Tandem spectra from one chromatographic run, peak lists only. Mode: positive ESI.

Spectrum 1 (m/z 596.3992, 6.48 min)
peaks = [(157.094, 8), (519.260, 6), (574.387, 8), (575.375, 12), (575.880, 7), (585.378, 28), (585.878, 20), (586.377, 8), (596.399, 999)]

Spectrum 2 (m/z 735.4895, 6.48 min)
peaks = [(691.461, 32), (699.478, 918), (699.980, 672), (700.481, 222), (700.981, 54), (733.487, 64), (735.489, 999)]

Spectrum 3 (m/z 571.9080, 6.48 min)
peaks = [(99.042, 129), (115.040, 47), (157.093, 305), (215.141, 71), (371.231, 74), (429.273, 98), (553.361, 999), (553.864, 558), (554.365, 237), (554.870, 57), (568.383, 128), (568.887, 341), (569.388, 115), (569.886, 68)]

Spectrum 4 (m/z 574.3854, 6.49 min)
peaks = [(553.362, 13), (553.865, 8), (574.385, 999)]

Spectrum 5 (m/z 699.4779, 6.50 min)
peaks = [(698.468, 18), (698.971, 11), (699.478, 999)]

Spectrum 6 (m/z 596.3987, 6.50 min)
peaks = [(157.093, 9), (295.135, 10), (310.297, 6), (519.261, 11), (574.385, 14), (574.891, 11), (575.379, 12), (575.878, 6), (585.377, 51), (585.880, 32), (586.384, 11), (596.399, 999)]

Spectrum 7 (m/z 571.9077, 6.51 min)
peaks = [(99.042, 100), (157.093, 332), (177.091, 46), (215.142, 67), (371.232, 75), (429.274, 99), (487.320, 48), (553.361, 999), (553.864, 595), (554.363, 176), (554.869, 46), (568.385, 90), (568.885, 162), (569.387, 90)]

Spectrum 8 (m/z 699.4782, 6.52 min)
peaks = [(698.468, 28), (698.972, 20), (699.478, 999)]

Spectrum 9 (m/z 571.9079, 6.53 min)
peaks = [(80.989, 50), (99.043, 102), (157.093, 288), (215.142, 74), (371.231, 69), (429.274, 60), (553.362, 999), (553.864, 497), (554.363, 168), (568.890, 61)]

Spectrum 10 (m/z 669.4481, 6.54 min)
peaks = [(157.093, 13), (574.384, 49), (574.887, 41), (575.389, 30), (603.408, 41), (603.909, 26), (604.407, 14), (625.421, 60), (625.923, 39), (626.419, 13), (639.746, 12), (644.749, 10), (645.091, 10), (669.448, 999)]

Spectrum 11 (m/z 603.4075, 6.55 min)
peaks = [(157.094, 6), (519.260, 7), (574.386, 108), (574.887, 57), (575.390, 18), (582.383, 8), (582.885, 8), (600.726, 11), (601.062, 13), (601.395, 8), (603.407, 999)]

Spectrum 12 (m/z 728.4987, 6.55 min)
peaks = [(574.387, 53), (574.887, 28), (575.391, 11), (685.438, 15), (691.459, 17), (691.963, 15), (698.469, 11), (698.973, 11), (699.477, 236), (699.980, 150), (700.481, 49), (700.982, 16), (725.489, 11), (728.499, 999)]

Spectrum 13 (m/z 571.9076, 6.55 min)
peaks = [(99.043, 69), (115.039, 77), (157.093, 387), (215.142, 60), (371.230, 68), (429.273, 79), (553.362, 999), (553.862, 569), (554.362, 158), (554.872, 62), (568.889, 53)]

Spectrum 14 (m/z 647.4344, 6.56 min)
peaks = [(574.385, 163), (574.886, 109), (575.388, 42), (603.407, 306), (603.909, 202), (604.409, 80), (604.913, 25), (619.420, 21), (644.408, 23), (644.755, 48), (645.088, 54), (645.419, 39), (645.756, 16), (647.434, 999)]

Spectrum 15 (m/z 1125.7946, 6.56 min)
peaks = [(157.093, 5), (907.355, 10), (908.366, 5), (1123.779, 12), (1125.792, 999)]

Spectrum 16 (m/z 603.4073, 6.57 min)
peaks = [(157.093, 6), (574.385, 19), (574.887, 9), (582.383, 8), (582.885, 6), (600.724, 7), (601.060, 8), (601.397, 5), (603.407, 999)]

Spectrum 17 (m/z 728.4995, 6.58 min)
peaks = [(117.055, 6), (175.105, 7), (574.386, 10), (574.889, 6), (685.435, 10), (698.469, 8), (698.970, 6), (699.478, 69), (699.979, 44), (700.482, 16), (725.491, 8), (728.500, 999)]

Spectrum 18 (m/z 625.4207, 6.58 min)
peaks = [(477.988, 11), (540.003, 26), (622.029, 339), (623.031, 95), (625.420, 999)]

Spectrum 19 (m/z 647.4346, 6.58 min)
peaks = [(574.386, 55), (574.886, 38), (603.407, 727), (603.908, 495), (604.410, 218), (604.912, 60), (644.406, 23), (644.755, 35), (645.087, 49), (645.421, 32), (647.435, 999)]

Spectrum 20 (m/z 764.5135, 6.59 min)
peaks = [(699.480, 68), (699.980, 47), (720.482, 28), (728.499, 567), (729.001, 399), (729.502, 162), (730.004, 39), (744.843, 43), (745.180, 60), (761.759, 28), (762.010, 26), (762.264, 22), (762.513, 80), (764.512, 999)]

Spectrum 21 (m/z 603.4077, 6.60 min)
peaks = [(582.383, 9), (582.885, 6), (600.724, 6), (601.059, 5), (603.407, 999)]

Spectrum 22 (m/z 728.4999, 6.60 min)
peaks = [(117.056, 6), (698.471, 6), (699.478, 14), (699.982, 9), (725.491, 6), (728.500, 999)]

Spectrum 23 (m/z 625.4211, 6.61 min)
peaks = [(477.986, 13), (540.005, 27), (603.406, 10), (614.397, 23), (614.898, 15), (622.029, 302), (623.032, 78), (625.421, 999)]

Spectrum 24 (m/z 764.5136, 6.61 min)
peaks = [(699.479, 31), (720.985, 25), (728.499, 828), (729.002, 619), (729.504, 242), (730.003, 53), (744.847, 56), (745.180, 58), (745.514, 31), (761.764, 30), (762.009, 33), (762.510, 101), (764.513, 999)]

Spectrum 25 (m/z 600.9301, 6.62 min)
peaks = [(99.043, 131), (115.040, 79), (157.093, 441), (215.143, 118), (371.232, 94), (429.275, 110), (519.257, 104), (582.383, 999), (582.885, 613), (583.386, 191), (597.407, 290), (597.909, 519), (598.406, 271), (598.904, 125)]

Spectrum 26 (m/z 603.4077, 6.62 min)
peaks = [(582.383, 11), (582.886, 8), (603.408, 999)]

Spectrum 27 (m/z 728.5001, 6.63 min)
peaks = [(117.056, 5), (699.475, 5), (728.500, 999)]

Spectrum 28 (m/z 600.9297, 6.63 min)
peaks = [(99.042, 103), (157.093, 505), (177.091, 72), (215.142, 115), (371.228, 72), (429.274, 100), (519.258, 96), (582.383, 999), (582.886, 623), (583.386, 136), (597.409, 167), (597.907, 310), (598.403, 190), (598.904, 110)]

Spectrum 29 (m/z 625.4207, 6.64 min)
peaks = [(477.985, 15), (540.003, 45), (558.018, 17), (603.406, 17), (614.398, 51), (614.899, 26), (622.029, 472), (623.033, 119), (625.421, 999)]

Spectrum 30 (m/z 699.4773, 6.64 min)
peaks = [(603.410, 80), (603.908, 42), (604.407, 24), (604.910, 21), (625.420, 15), (625.926, 15), (632.429, 37), (632.928, 14), (655.446, 22), (673.439, 16), (673.777, 27), (674.107, 18), (697.463, 20), (699.475, 999)]

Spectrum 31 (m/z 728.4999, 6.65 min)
peaks = [(727.492, 37), (727.993, 27), (728.500, 999)]

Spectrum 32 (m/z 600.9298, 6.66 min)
peaks = [(99.042, 92), (157.093, 369), (158.097, 63), (215.142, 67), (371.230, 73), (429.274, 61), (519.258, 86), (582.384, 999), (582.885, 628), (583.388, 170), (597.406, 83), (597.909, 142), (598.404, 125), (598.905, 61)]

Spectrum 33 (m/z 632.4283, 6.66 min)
peaks = [(157.094, 8), (603.407, 212), (603.909, 112), (604.410, 36), (604.912, 8), (629.405, 11), (629.741, 10), (630.075, 10), (632.429, 999)]

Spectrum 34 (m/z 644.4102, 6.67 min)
peaks = [(603.407, 999), (603.909, 743), (604.411, 352), (604.912, 77), (644.419, 41)]

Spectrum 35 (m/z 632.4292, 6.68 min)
peaks = [(157.093, 6), (603.406, 101), (603.909, 55), (604.411, 17), (604.911, 5), (611.406, 6), (611.906, 5), (629.406, 7), (629.741, 6), (630.078, 7), (632.429, 999)]

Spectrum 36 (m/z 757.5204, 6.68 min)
peaks = [(117.057, 8), (603.406, 19), (603.909, 9), (720.482, 17), (720.981, 10), (721.485, 8), (727.490, 14), (727.995, 12), (728.499, 242), (729.000, 173), (729.504, 59), (730.006, 13), (754.510, 8), (757.521, 999)]

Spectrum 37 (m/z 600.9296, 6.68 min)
peaks = [(99.043, 107), (157.094, 405), (215.143, 109), (353.219, 71), (371.232, 78), (429.273, 107), (519.258, 155), (582.384, 999), (582.886, 690), (583.385, 252), (597.910, 101), (598.402, 106)]

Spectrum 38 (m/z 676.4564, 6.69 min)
peaks = [(603.407, 267), (603.909, 198), (604.411, 84), (604.912, 21), (632.429, 405), (632.931, 282), (633.432, 118), (633.933, 35), (648.441, 20), (673.438, 117), (673.775, 114), (674.107, 74), (674.444, 34), (676.456, 999)]

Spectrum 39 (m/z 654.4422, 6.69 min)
peaks = [(157.092, 8), (602.400, 5), (603.409, 6), (625.416, 5), (633.419, 7), (633.923, 6), (643.420, 16), (643.921, 8), (654.443, 999)]

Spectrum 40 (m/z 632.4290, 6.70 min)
peaks = [(157.093, 5), (603.407, 21), (603.909, 11), (611.406, 7), (611.906, 6), (629.407, 6), (629.741, 7), (632.429, 999)]

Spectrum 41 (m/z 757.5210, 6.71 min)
peaks = [(117.056, 5), (175.107, 6), (632.428, 7), (632.933, 6), (727.490, 11), (727.995, 9), (728.499, 75), (729.002, 49), (729.503, 19), (754.508, 7), (757.521, 999)]

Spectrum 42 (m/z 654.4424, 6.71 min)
peaks = [(157.094, 7), (629.405, 5), (643.419, 15), (643.924, 8), (644.426, 5), (654.443, 999)]

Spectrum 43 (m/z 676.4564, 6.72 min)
peaks = [(603.406, 109), (603.908, 85), (604.412, 44), (632.429, 972), (632.931, 714), (633.432, 301), (633.934, 91), (643.417, 31), (673.441, 119), (673.772, 129), (674.110, 90), (674.438, 50), (676.457, 999)]

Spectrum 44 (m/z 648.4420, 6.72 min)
peaks = [(157.092, 13), (184.863, 9), (603.411, 17), (603.907, 89), (604.412, 63), (604.912, 19), (620.070, 16), (620.414, 10), (629.403, 15), (643.418, 16), (644.756, 26), (645.088, 38), (645.421, 23), (648.443, 999)]

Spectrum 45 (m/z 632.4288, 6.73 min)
peaks = [(157.093, 5), (611.406, 7), (611.907, 5), (629.406, 7), (629.741, 7), (632.428, 999)]

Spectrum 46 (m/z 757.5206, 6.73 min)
peaks = [(175.105, 5), (632.430, 8), (632.930, 7), (727.489, 8), (728.500, 21), (729.002, 14), (729.501, 5), (757.520, 999)]

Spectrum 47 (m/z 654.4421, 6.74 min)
peaks = [(157.094, 7), (629.741, 8), (633.424, 7), (643.421, 18), (643.925, 11), (654.442, 999)]

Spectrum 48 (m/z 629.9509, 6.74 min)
peaks = [(99.042, 161), (157.093, 571), (215.141, 107), (371.230, 102), (429.276, 123), (603.407, 97), (605.399, 101), (611.405, 999), (611.907, 719), (612.407, 205), (626.428, 632), (626.930, 764), (627.431, 404), (627.931, 113)]

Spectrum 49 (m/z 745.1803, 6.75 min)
peaks = [(632.427, 88), (632.930, 81), (654.442, 60), (654.943, 46), (705.478, 43), (741.491, 75), (741.828, 121), (741.985, 36), (742.158, 150), (742.494, 156), (742.820, 49), (742.998, 70), (743.501, 80), (745.180, 999)]

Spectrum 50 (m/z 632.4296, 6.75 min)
peaks = [(611.405, 9), (611.907, 7), (632.429, 999)]

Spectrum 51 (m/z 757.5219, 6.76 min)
peaks = [(632.430, 8), (632.931, 6), (727.492, 6), (728.499, 6), (757.522, 999)]

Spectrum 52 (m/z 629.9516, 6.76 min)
peaks = [(99.042, 151), (157.093, 538), (215.142, 131), (371.231, 114), (429.276, 108), (605.400, 90), (605.733, 81), (611.407, 999), (611.907, 693), (612.410, 224), (626.428, 369), (626.929, 546), (627.431, 232), (627.935, 88)]

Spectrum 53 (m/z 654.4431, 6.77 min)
peaks = [(157.092, 10), (624.749, 6), (629.412, 11), (629.744, 9), (630.073, 6), (632.431, 10), (632.930, 6), (633.421, 8), (633.922, 5), (643.420, 37), (643.923, 21), (644.423, 10), (651.417, 5), (654.443, 999)]

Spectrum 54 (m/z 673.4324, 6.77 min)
peaks = [(632.429, 999), (632.931, 789), (633.433, 366), (633.934, 103)]

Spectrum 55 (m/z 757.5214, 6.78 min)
peaks = [(632.427, 7), (632.931, 5), (757.521, 999)]

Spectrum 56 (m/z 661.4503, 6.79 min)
peaks = [(632.430, 253), (632.931, 140), (633.433, 48), (633.935, 11), (658.767, 23), (659.102, 26), (659.435, 17), (659.764, 10), (661.451, 999)]

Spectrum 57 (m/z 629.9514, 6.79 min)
peaks = [(99.042, 199), (157.094, 621), (158.098, 81), (177.092, 84), (215.142, 104), (371.231, 116), (429.276, 114), (600.386, 82), (611.407, 999), (611.909, 642), (612.409, 187), (626.427, 260), (626.932, 331), (627.430, 174)]

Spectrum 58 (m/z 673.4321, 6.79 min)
peaks = [(632.430, 999), (632.931, 822), (633.433, 352), (633.937, 99)]

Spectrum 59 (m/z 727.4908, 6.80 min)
peaks = [(632.429, 102), (632.931, 210), (633.433, 142), (633.936, 41), (661.451, 115), (661.952, 100), (662.455, 30), (683.462, 62), (683.967, 50), (684.470, 27), (685.436, 63), (686.441, 25), (725.492, 34), (727.491, 999)]

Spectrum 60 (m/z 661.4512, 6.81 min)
peaks = [(157.094, 6), (632.429, 93), (632.932, 51), (633.432, 17), (633.934, 6), (640.427, 6), (658.767, 10), (659.103, 9), (659.435, 7), (661.451, 999)]

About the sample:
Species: Paenibacillus
MS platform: impact HD
Preparation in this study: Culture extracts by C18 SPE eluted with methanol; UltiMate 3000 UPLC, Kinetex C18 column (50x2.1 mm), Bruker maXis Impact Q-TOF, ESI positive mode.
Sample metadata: time: 96 h; medium: BHI; treatment: no additive; material: bacterial culture extract
Dataset: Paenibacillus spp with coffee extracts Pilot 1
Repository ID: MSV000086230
